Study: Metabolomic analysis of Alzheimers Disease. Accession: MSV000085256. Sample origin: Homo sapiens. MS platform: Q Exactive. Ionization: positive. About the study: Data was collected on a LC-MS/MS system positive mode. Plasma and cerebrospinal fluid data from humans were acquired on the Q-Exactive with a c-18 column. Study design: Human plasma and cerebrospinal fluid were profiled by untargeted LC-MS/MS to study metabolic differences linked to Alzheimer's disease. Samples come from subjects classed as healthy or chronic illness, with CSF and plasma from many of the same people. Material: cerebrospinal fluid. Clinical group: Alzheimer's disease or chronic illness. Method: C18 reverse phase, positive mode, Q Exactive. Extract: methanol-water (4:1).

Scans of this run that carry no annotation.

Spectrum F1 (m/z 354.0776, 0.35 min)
mz,intensity
132.9874,100
354.0771,43
244.0793,35
104.9928,25
216.0244,21
336.0672,17
80.9485,14
176.0655,13
226.0689,13
104.0088,11
146.0190,10
62.9826,10
234.0542,8
174.0139,6
172.0349,5
82.9456,5
233.0514,4
144.0394,4
176.0289,4
135.0030,4
226.0456,3
206.0409,3

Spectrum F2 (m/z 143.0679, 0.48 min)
mz,intensity
120.0240,100
97.0081,28
82.9456,24
143.0683,19
97.0655,9
119.9886,8
137.9986,7
102.0139,7
102.0225,7
128.0108,5
118.9682,5
125.0601,4
55.9353,4
78.9976,4
128.9513,4
83.0500,3
69.0343,3
111.0919,3
56.9656,3
125.0711,2
83.0139,2
113.8892,2

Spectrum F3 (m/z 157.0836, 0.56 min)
mz,intensity
157.0837,100
115.9644,57
133.9748,26
111.0750,18
74.9382,18
92.9488,12
62.9825,10
110.0716,4
56.9655,2
113.9644,2
139.0024,2
110.9592,2
140.0706,2
134.0123,2
96.0640,2
100.9120,1

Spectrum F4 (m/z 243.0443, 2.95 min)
mz,intensity
197.0123,100
215.0228,35
179.0016,12
220.0285,7
56.9656,5
160.9897,2

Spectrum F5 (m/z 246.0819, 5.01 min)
mz,intensity
246.0821,100
214.0497,15
56.9656,9
186.0550,7
240.9109,7
222.9015,5
88.0760,4

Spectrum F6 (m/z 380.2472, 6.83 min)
mz,intensity
339.2208,100
357.2314,57
321.2101,38
375.2422,7
380.2476,5

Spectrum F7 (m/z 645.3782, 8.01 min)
mz,intensity
217.1224,100
325.2168,38
161.0597,30
261.1488,24
175.1122,10
57.0706,5
205.0865,4
177.0917,3
367.2287,3

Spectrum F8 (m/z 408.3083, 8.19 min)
mz,intensity
81.0192,100
250.1777,73
94.0269,40
266.1728,24
206.1520,14
221.1760,13
178.1203,13
164.1046,13
150.0891,10
236.1611,10
192.1359,9
108.0422,8
248.1618,8
136.0733,7
122.0581,6
127.0247,4
95.0345,3
206.1160,3
113.0085,3
81.0706,3
406.2923,3
137.0810,2

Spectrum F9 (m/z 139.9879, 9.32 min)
mz,intensity
116.9723,100
57.9356,18
98.9616,7
98.0717,7
74.0973,6
139.9878,6
122.0715,4
99.0559,2

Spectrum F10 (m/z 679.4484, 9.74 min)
mz,intensity
511.2617,100
493.2514,80
439.2033,73
437.1866,72
383.1408,65
549.3146,64
567.3231,64
381.1254,54
495.2657,49
57.0707,49
605.3758,45
327.0769,42
661.4421,29
623.3846,25
455.1973,20
395.1418,15
667.7512,9
339.0776,9
451.2032,8
61.0189,5
85.8788,5
61.8865,4

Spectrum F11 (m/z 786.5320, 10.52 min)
mz,intensity
124.0871,100
495.2670,15
439.2062,10
383.1401,8
551.3278,6
607.3890,5
327.0786,3
573.9395,2

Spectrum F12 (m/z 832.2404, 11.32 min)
mz,intensity
355.0700,100
91.0580,98
299.0617,95
239.0950,75
167.0556,56
285.0097,36
225.0427,30
359.0291,26
73.0476,26
344.9760,18
373.0815,16
149.0454,13
221.0845,12
281.0512,12
415.0370,9
303.0200,8
418.9956,7
268.9786,7
429.0882,6
283.0311,6
295.1027,5
227.0231,4

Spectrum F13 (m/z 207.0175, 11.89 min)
mz,intensity
115.9643,100
133.9746,47
184.0015,13
165.9909,8
116.9721,7
156.9906,6

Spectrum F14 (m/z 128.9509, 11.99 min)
mz,intensity
85.0075,100
122.0196,74
86.0070,55
118.9677,20
59.9310,16
94.0128,15
111.9688,14
95.0121,6
97.0160,5
77.0018,4
97.0079,3
87.9562,3
69.9343,3
